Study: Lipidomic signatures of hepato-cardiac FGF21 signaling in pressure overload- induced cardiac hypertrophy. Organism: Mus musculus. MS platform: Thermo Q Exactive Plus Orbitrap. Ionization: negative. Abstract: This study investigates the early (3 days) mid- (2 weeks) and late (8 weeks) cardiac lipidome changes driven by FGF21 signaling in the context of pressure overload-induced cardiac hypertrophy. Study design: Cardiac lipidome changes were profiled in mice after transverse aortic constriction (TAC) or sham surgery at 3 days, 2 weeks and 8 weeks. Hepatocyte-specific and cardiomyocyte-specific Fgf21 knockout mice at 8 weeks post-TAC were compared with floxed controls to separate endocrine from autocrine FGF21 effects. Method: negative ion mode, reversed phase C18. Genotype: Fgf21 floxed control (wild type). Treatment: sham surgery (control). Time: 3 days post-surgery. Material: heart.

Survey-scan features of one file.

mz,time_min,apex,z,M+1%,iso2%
720.653,14.88,1.9e5,1,42,-
698.614,14.90,7.5e4,-,-,-
220.887,14.90,2.7e5,-,-,-
1011.765,14.90,1.3e5,-,-,-
1037.782,14.90,1.1e5,-,-,-
817.652,14.90,8.6e4,1,48,-
1481.951,14.90,7.1e4,1,83,-
784.488,14.90,6.7e4,2,97,-
481.333,14.91,6.6e4,-,-,-
1393.919,14.93,1.3e5,1,95,45
234.820,14.93,7.4e4,-,-,-
1056.802,14.94,2.1e5,1,80,-
759.480,14.97,1.8e5,2,82,-
1467.933,14.97,1.1e5,1,105,-
722.472,14.98,2.9e5,2,99,-
793.615,14.98,2.2e5,-,-,-
734.472,14.99,1.3e5,2,133,-
879.459,15.06,1.2e5,1,61,-
1370.922,15.07,6.7e4,-,-,-
779.581,15.09,3.1e5,1,63,16
1433.950,15.09,1.7e5,1,102,42
892.742,15.09,9.9e4,1,40,-
772.487,15.11,2.7e5,2,117,-
200.858,15.11,1.6e5,-,-,-
696.652,15.11,1.5e5,-,-,-
1457.949,15.12,8.9e4,1,91,76
918.757,15.15,1.3e5,1,67,-
218.988,15.15,8.8e4,-,-,-
187.941,15.15,8.3e4,-,-,-
1483.965,15.16,2.0e5,1,87,49
736.985,15.16,8.3e4,-,-,-
1040.806,15.17,1.3e5,1,67,-
291.007,15.17,7.5e4,-,-,-
710.472,15.18,3.2e5,2,83,-
1013.780,15.20,1.3e5,-,-,-
1476.422,15.20,1.1e5,-,-,-
1476.925,15.23,1.5e5,2,105,-
171.019,15.23,7.6e4,-,-,-
1432.937,15.23,6.9e4,-,-,-
362.122,15.23,6.5e4,-,-,-
833.466,15.27,7.7e4,-,-,-
222.884,15.27,1.8e5,-,-,-
680.657,15.27,8.1e4,-,-,-
1155.829,15.28,8.6e4,2,150,-
633.037,15.28,7.7e4,-,-,-
1181.339,15.29,1.2e5,-,-,-
1181.840,15.29,7.2e4,-,-,-
695.467,15.30,8.7e4,-,-,-
750.494,15.32,1.1e5,-,-,-
1235.856,15.32,9.1e4,2,159,-
1409.950,15.33,1.8e5,1,79,-
160.973,15.38,7.2e4,-,-,-
222.884,15.39,1.9e5,-,-,-
1461.981,15.40,2.7e5,1,89,52
473.283,15.40,1.4e5,-,-,-
581.527,15.40,1.3e5,-,-,-
201.858,15.40,8.8e4,-,-,-
481.333,15.41,9.3e4,-,-,-
355.020,15.42,1.2e5,-,-,-
258.901,15.42,1.1e5,-,-,-
218.988,15.42,9.4e4,-,-,-
323.014,15.43,8.6e4,-,-,-
212.910,15.43,8.6e4,-,-,-
351.009,15.43,7.7e4,-,-,-
1485.980,15.43,6.7e4,1,91,-
609.558,15.46,9.8e4,-,-,-
711.480,15.47,1.4e5,2,104,-
1478.941,15.48,1.1e5,2,114,-
1200.358,15.49,1.5e5,2,116,-
1481.983,15.50,2.0e5,1,84,58
1212.863,15.50,1.2e5,2,200,-
831.459,15.52,2.0e5,-,-,-
1478.440,15.52,1.1e5,-,-,-
218.988,15.52,7.4e4,-,-,-
920.772,15.53,1.5e5,1,78,-
495.029,15.55,7.0e4,-,-,-
232.962,15.56,2.2e5,-,-,-
833.475,15.56,1.7e5,1,28,-
212.997,15.56,7.6e4,-,-,-
946.788,15.57,2.2e5,1,75,-
1481.011,15.58,8.8e4,-,-,-
846.756,15.58,8.3e4,-,-,-
437.024,15.58,7.4e4,-,-,-
847.760,15.58,7.3e4,-,-,-
451.002,15.59,6.5e4,-,-,-
222.884,15.60,2.9e5,-,-,-
749.997,15.60,1.7e5,2,72,-
1411.966,15.63,1.2e5,1,102,51
1201.365,15.63,1.0e5,1,42,-
1187.855,15.63,8.9e4,2,123,-
1437.982,15.64,2.7e5,1,89,48
1198.880,15.64,2.4e5,1,88,36
762.503,15.64,1.6e5,2,96,-
186.103,15.66,3.2e5,-,-,-
1224.895,15.68,1.4e5,1,93,34
862.685,15.69,1.2e5,1,78,29
1213.366,15.69,7.1e4,-,-,-
1408.975,15.71,2.2e5,1,65,25
1434.991,15.72,1.8e5,-,-,-
212.910,15.73,9.9e4,-,-,-
1407.971,15.74,2.8e5,-,-,-
218.988,15.74,1.0e5,-,-,-
201.858,15.74,8.4e4,-,-,-
1399.965,15.75,2.6e5,-,-,-
1433.987,15.75,1.9e5,-,-,-
1401.972,15.75,1.0e5,-,-,-
1435.995,15.75,8.2e4,-,-,-
1243.908,15.75,6.7e4,1,53,-
1457.985,15.77,2.8e5,1,88,45
569.024,15.77,7.5e4,-,-,-
712.488,15.78,1.3e5,2,70,-
1242.905,15.78,7.2e4,-,-,-
1400.969,15.79,2.0e5,-,-,-
1189.871,15.79,9.6e4,2,90,-
1177.365,15.79,7.8e4,2,83,-
547.022,15.81,7.1e4,-,-,-
738.504,15.82,3.2e5,-,-,-
751.511,15.92,9.5e4,2,81,-
948.804,15.94,1.6e5,1,70,-
1439.997,15.94,1.2e5,1,101,49
1100.828,15.96,1.3e5,1,83,-
737.496,15.97,7.3e4,2,93,-
763.511,15.97,6.6e4,2,97,-
750.503,15.97,6.5e4,2,80,-
325.181,15.97,6.5e4,-,-,-
974.820,15.98,1.9e5,1,73,28
724.487,15.98,1.8e5,2,83,-
723.480,15.98,1.5e5,2,87,-
187.941,15.98,1.3e5,-,-,-
1203.381,15.98,1.0e5,1,56,-
732.504,15.98,8.8e4,2,76,-
747.481,15.99,7.9e4,2,89,-
1461.003,15.99,6.7e4,-,-,-
153.867,16.00,9.0e4,-,-,-
180.859,16.00,8.6e4,-,-,-
311.164,16.00,7.3e4,-,-,-
747.499,16.00,7.1e4,-,-,-
163.839,16.00,7.0e4,-,-,-
165.836,16.00,6.6e4,-,-,-
1409.987,16.01,1.4e5,1,64,33
519.027,16.07,6.8e4,-,-,-
1486.017,16.13,3.2e5,1,97,45
726.503,16.13,1.6e5,2,87,-
713.496,16.13,1.0e5,2,80,-
739.512,16.14,2.1e5,2,82,-
224.881,16.14,7.7e4,-,-,-
988.836,16.17,9.0e4,-,-,-
200.119,16.17,7.4e4,-,-,-
178.858,16.23,1.3e5,-,-,-
1442.013,16.23,7.8e4,1,92,-
739.511,16.26,1.9e5,2,76,-
164.838,16.26,1.5e5,-,-,-
727.006,16.26,1.3e5,-,-,-
177.859,16.26,1.3e5,-,-,-
673.482,16.26,1.3e5,1,53,-
164.888,16.26,9.0e4,-,-,-
753.021,16.26,8.9e4,-,-,-
162.887,16.26,7.2e4,-,-,-
168.835,16.27,2.8e5,-,-,-
167.833,16.27,2.7e5,-,-,-
180.859,16.27,2.2e5,-,-,-
187.097,16.27,1.5e5,-,-,-
162.841,16.27,1.4e5,-,-,-
723.480,16.27,1.2e5,2,99,-
341.858,16.27,1.2e5,-,-,-
738.503,16.27,1.0e5,2,84,-
194.905,16.27,1.0e5,-,-,-
174.828,16.27,9.5e4,-,-,-
747.481,16.27,9.5e4,2,65,-
349.014,16.27,8.4e4,-,-,-
173.044,16.27,8.2e4,-,-,-
713.496,16.27,7.5e4,-,-,-
166.834,16.27,6.8e4,-,-,-
451.039,16.27,6.6e4,-,-,-
183.897,16.27,6.5e4,-,-,-
545.026,16.27,6.4e4,-,-,-
156.980,16.29,2.0e5,-,-,-
178.858,16.29,1.4e5,-,-,-
723.498,16.29,8.4e4,-,-,-
182.861,16.29,8.0e4,-,-,-
176.858,16.30,7.4e4,-,-,-
179.859,16.30,7.3e4,-,-,-
790.541,16.30,7.0e4,1,48,-
173.081,16.31,8.0e4,-,-,-
431.017,16.31,7.0e4,-,-,-
976.835,16.32,3.1e5,1,71,25
178.858,16.32,1.4e5,-,-,-
174.860,16.33,1.3e5,-,-,-
701.495,16.33,1.2e5,2,110,-
1439.022,16.33,1.0e5,1,49,-
224.881,16.33,9.9e4,-,-,-
465.018,16.35,6.9e4,-,-,-
1438.018,16.36,9.9e4,-,-,-
1431.017,16.37,3.0e5,1,47,20
1002.851,16.37,8.4e4,1,78,-
218.988,16.42,1.1e5,-,-,-
371.015,16.42,6.5e4,-,-,-
199.850,16.43,9.2e4,-,-,-
212.997,16.43,6.8e4,-,-,-
1483.047,16.44,1.2e5,1,39,-
1457.032,16.46,2.2e5,1,45,-
188.997,16.47,7.0e4,-,-,-
876.804,16.48,9.7e4,-,-,-
902.820,16.51,8.2e4,1,87,-
990.851,16.52,1.5e5,1,67,-
160.973,16.57,1.4e5,-,-,-
260.899,16.57,6.8e4,-,-,-
193.926,16.59,2.9e5,-,-,-
194.853,16.59,2.8e5,-,-,-
202.939,16.59,2.6e5,-,-,-
164.838,16.59,2.4e5,-,-,-
162.841,16.59,2.4e5,-,-,-
198.941,16.59,2.3e5,-,-,-
218.877,16.59,2.3e5,-,-,-
293.176,16.59,2.2e5,-,-,-
193.853,16.59,1.8e5,-,-,-
174.955,16.59,1.8e5,-,-,-
174.828,16.59,1.7e5,-,-,-
197.962,16.59,1.7e5,-,-,-
242.176,16.59,1.5e5,-,-,-
342.856,16.59,1.5e5,-,-,-
203.940,16.59,1.5e5,-,-,-
183.897,16.59,1.4e5,-,-,-
256.906,16.59,1.1e5,-,-,-
723.480,16.59,1.1e5,2,103,-
174.826,16.59,1.1e5,-,-,-
162.892,16.59,1.0e5,-,-,-
166.834,16.59,1.0e5,-,-,-
261.914,16.59,9.7e4,-,-,-
340.860,16.59,9.3e4,-,-,-
176.825,16.59,7.8e4,-,-,-
275.166,16.59,7.4e4,-,-,-
243.160,16.59,7.3e4,-,-,-
455.014,16.59,7.2e4,-,-,-
158.889,16.59,6.9e4,-,-,-
175.865,16.59,6.9e4,-,-,-
850.562,16.59,6.8e4,1,54,-
169.830,16.59,6.7e4,-,-,-
156.897,16.59,6.6e4,-,-,-
201.076,16.59,6.5e4,-,-,-
201.940,16.61,2.3e5,-,-,-
202.856,16.61,1.9e5,-,-,-
191.856,16.61,1.8e5,-,-,-
206.942,16.61,1.5e5,-,-,-
341.858,16.61,1.3e5,-,-,-
164.888,16.61,1.0e5,-,-,-
206.972,16.61,1.0e5,-,-,-
201.112,16.61,9.2e4,-,-,-
173.868,16.61,8.7e4,-,-,-
215.092,16.61,8.3e4,-,-,-
159.893,16.61,7.0e4,-,-,-
166.835,16.61,6.8e4,-,-,-
220.873,16.61,2.8e5,-,-,-
178.858,16.61,1.2e5,-,-,-
878.594,16.61,8.9e4,1,52,-
159.065,16.61,8.7e4,-,-,-
198.896,16.61,8.6e4,-,-,-
223.984,16.61,6.9e4,-,-,-
273.135,16.61,6.7e4,-,-,-
529.031,16.61,6.7e4,-,-,-
196.901,16.61,6.4e4,-,-,-
183.926,16.62,6.7e4,-,-,-
501.036,16.66,6.7e4,-,-,-
277.875,16.67,2.4e5,-,-,-
185.910,16.67,1.2e5,-,-,-
220.832,16.67,9.3e4,-,-,-
419.033,16.67,6.9e4,-,-,-
332.999,16.67,6.8e4,-,-,-
1433.030,16.67,6.7e4,-,-,-
215.845,16.68,1.4e5,-,-,-
1004.867,16.68,1.3e5,1,82,-
423.008,16.68,7.4e4,-,-,-
210.916,16.72,7.4e4,-,-,-
221.829,16.78,1.3e5,-,-,-
391.002,16.81,6.9e4,-,-,-
339.009,16.81,6.7e4,-,-,-
204.989,16.83,6.8e4,-,-,-
904.836,16.84,1.6e5,1,53,-
373.011,16.85,1.0e5,-,-,-
930.852,16.86,1.1e5,-,-,-
283.001,16.87,8.5e4,-,-,-
415.022,16.87,7.1e4,-,-,-
314.866,16.88,1.3e5,-,-,-
249.892,16.88,7.3e4,-,-,-
191.856,16.89,1.8e5,-,-,-
213.910,16.89,1.0e5,-,-,-
246.895,16.89,9.2e4,-,-,-
255.791,16.89,7.8e4,-,-,-
487.020,16.89,7.4e4,-,-,-
164.888,16.89,6.9e4,-,-,-
195.854,16.91,2.7e5,-,-,-
199.850,16.91,2.6e5,-,-,-
217.901,16.91,2.5e5,-,-,-
259.901,16.91,2.5e5,-,-,-
198.903,16.91,2.4e5,-,-,-
173.881,16.91,2.2e5,-,-,-
164.838,16.91,1.8e5,-,-,-
174.828,16.91,1.7e5,-,-,-
183.926,16.91,1.3e5,-,-,-
226.909,16.91,1.2e5,-,-,-
342.856,16.91,1.1e5,-,-,-
174.860,16.91,1.0e5,-,-,-
279.872,16.91,1.0e5,-,-,-
261.914,16.91,1.0e5,-,-,-
235.820,16.91,8.6e4,-,-,-
469.030,16.91,8.3e4,-,-,-
209.822,16.91,7.9e4,-,-,-
287.847,16.91,6.9e4,-,-,-
220.873,16.92,3.0e5,-,-,-
194.853,16.92,2.8e5,-,-,-
162.841,16.92,1.7e5,-,-,-
159.978,16.92,1.4e5,-,-,-
197.962,16.92,1.1e5,-,-,-
157.900,16.92,1.0e5,-,-,-
236.817,16.92,1.0e5,-,-,-
174.826,16.92,8.7e4,-,-,-
312.770,16.92,7.3e4,-,-,-
198.896,16.92,7.2e4,-,-,-
247.892,16.94,3.0e5,-,-,-
172.831,16.94,1.5e5,-,-,-
193.853,16.94,1.5e5,-,-,-
200.892,16.94,9.6e4,-,-,-
183.897,16.94,9.3e4,-,-,-
405.017,16.94,9.1e4,-,-,-
294.951,16.94,7.7e4,-,-,-
314.767,16.94,6.8e4,-,-,-
199.848,16.95,1.2e5,-,-,-
222.840,16.95,1.0e5,-,-,-
229.804,16.95,7.5e4,-,-,-
185.910,16.96,1.4e5,-,-,-
341.885,16.97,7.9e4,-,-,-
537.018,17.02,6.4e4,-,-,-
401.881,17.04,1.4e5,-,-,-
353.005,17.06,6.5e4,-,-,-
192.989,17.09,8.4e4,-,-,-
164.838,17.12,7.0e4,-,-,-
218.988,17.15,1.2e5,-,-,-
932.868,17.17,1.5e5,1,67,-
417.017,17.20,7.1e4,-,-,-
180.988,17.21,1.2e5,-,-,-
355.021,17.22,1.1e5,-,-,-
162.841,17.23,1.2e5,-,-,-
164.838,17.23,1.1e5,-,-,-
180.859,17.23,1.0e5,-,-,-
200.892,17.23,8.8e4,-,-,-
253.794,17.25,1.4e5,-,-,-
236.817,17.25,8.3e4,-,-,-
358.995,17.29,6.8e4,-,-,-
583.040,17.29,6.6e4,-,-,-
223.000,17.42,6.7e4,-,-,-
443.824,17.45,7.6e4,-,-,-
164.838,17.53,7.1e4,-,-,-
164.838,17.79,6.6e4,-,-,-
218.988,17.91,1.2e5,-,-,-
319.818,17.97,2.0e5,1,13,-
323.812,18.06,6.5e4,-,-,-
263.773,18.12,1.1e5,-,-,-
321.815,18.19,2.0e5,-,-,-
164.838,18.19,7.6e4,-,-,-
162.838,18.19,6.6e4,-,-,-
261.775,18.20,1.3e5,-,-,-
308.998,18.20,7.5e4,-,-,-
160.841,18.20,7.2e4,-,-,-
312.173,18.39,9.5e4,-,-,-
1304.132,18.39,8.7e4,1,91,-
609.559,18.40,8.9e4,-,-,-
201.801,18.41,2.3e5,-,-,-
217.901,18.41,8.6e4,-,-,-
198.808,18.41,6.6e4,-,-,-
155.865,18.42,2.7e5,-,-,-
172.829,18.42,2.3e5,-,-,-
167.833,18.42,2.1e5,-,-,-
162.841,18.42,1.2e5,-,-,-
164.838,18.42,1.1e5,-,-,-
172.831,18.42,1.1e5,-,-,-
220.873,18.42,9.1e4,-,-,-
174.828,18.42,8.6e4,-,-,-
194.853,18.42,6.5e4,-,-,-
179.839,18.44,8.1e4,-,-,-
459.328,18.59,9.0e4,-,-,-
297.154,18.60,2.1e5,-,-,-
193.815,18.60,1.2e5,-,-,-
581.527,18.60,1.1e5,-,-,-
164.838,18.60,8.8e4,-,-,-
311.164,18.60,8.8e4,-,-,-
265.148,18.60,8.1e4,-,-,-
633.559,18.60,7.5e4,-,-,-
326.189,18.60,1.1e5,-,-,-
505.333,18.60,7.8e4,-,-,-
181.837,18.60,6.9e4,-,-,-
207.138,18.62,1.3e5,-,-,-
178.858,18.76,7.1e4,-,-,-
222.884,18.78,2.8e5,-,-,-
379.270,18.79,8.9e4,-,-,-
340.204,18.82,7.7e4,-,-,-
192.856,18.83,6.5e4,-,-,-
381.020,18.94,6.4e4,-,-,-
422.329,18.96,1.5e5,1,33,-
187.941,18.97,2.0e5,-,-,-
450.360,18.97,8.0e4,-,-,-
